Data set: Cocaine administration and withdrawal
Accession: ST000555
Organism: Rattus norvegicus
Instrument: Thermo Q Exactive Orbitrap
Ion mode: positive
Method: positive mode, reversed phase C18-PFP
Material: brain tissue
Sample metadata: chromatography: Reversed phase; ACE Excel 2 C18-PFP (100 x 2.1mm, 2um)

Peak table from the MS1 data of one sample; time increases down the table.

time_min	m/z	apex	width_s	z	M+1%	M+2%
0.74	457.2	3.7e4	5	-	-	-
0.75	846.7	4.9e4	2	-	-	-
0.75	126.0	4.7e4	7	-	-	-
0.75	270.9	4.1e4	2	-	-	-
0.75	113.1	2.9e4	16	-	-	-
0.76	238.1	6.7e4	6	-	-	-
0.76	161.2	5.0e4	2	-	-	-
0.76	944.4	4.2e4	3	1	63	-
0.76	944.9	3.0e4	3	1	81	-
0.76	863.7	3.0e4	3	1	31	-
0.76	619.9	2.9e4	3	-	-	-
0.76	676.9	6.7e4	5	-	-	-
0.76	302.0	5.5e4	7	-	-	-
0.77	124.3	1.1e5	8	-	-	-
0.77	219.2	3.4e4	2	-	-	-
0.77	220.1	3.3e4	5	-	-	-
0.77	694.8	2.9e4	2	1	22	-
0.77	277.2	2.9e4	4	-	-	-
0.78	606.7	1.2e5	3	1	40	11
0.78	235.2	6.8e4	2	-	-	-
0.78	247.1	6.7e4	7	-	-	-
0.78	596.8	6.2e4	2	1	15	23
0.78	369.8	5.9e4	2	-	-	-
0.78	266.1	5.4e4	2	-	-	-
0.78	189.2	3.8e4	6	-	-	-
0.78	606.1	7.9e4	2	-	-	-
0.78	856.4	7.7e4	3	-	-	-
0.78	199.1	4.5e4	5	-	-	-
0.78	217.1	4.3e4	6	-	-	-
0.78	524.7	2.9e4	2	-	-	-
0.78	155.2	2.8e4	15	-	-	-
0.79	856.8	9.0e4	4	1	34	18
0.80	428.6	1.2e5	2	1	13	-
0.80	775.6	9.7e4	3	-	-	-
0.80	758.0	9.5e4	4	-	-	-
0.80	276.2	3.3e4	3	-	-	-
0.80	171.1	3.9e4	11	-	-	-
0.80	428.0	3.8e4	3	-	-	-
0.81	504.0	1.0e5	3	-	-	-
0.81	486.1	9.4e4	2	-	-	-
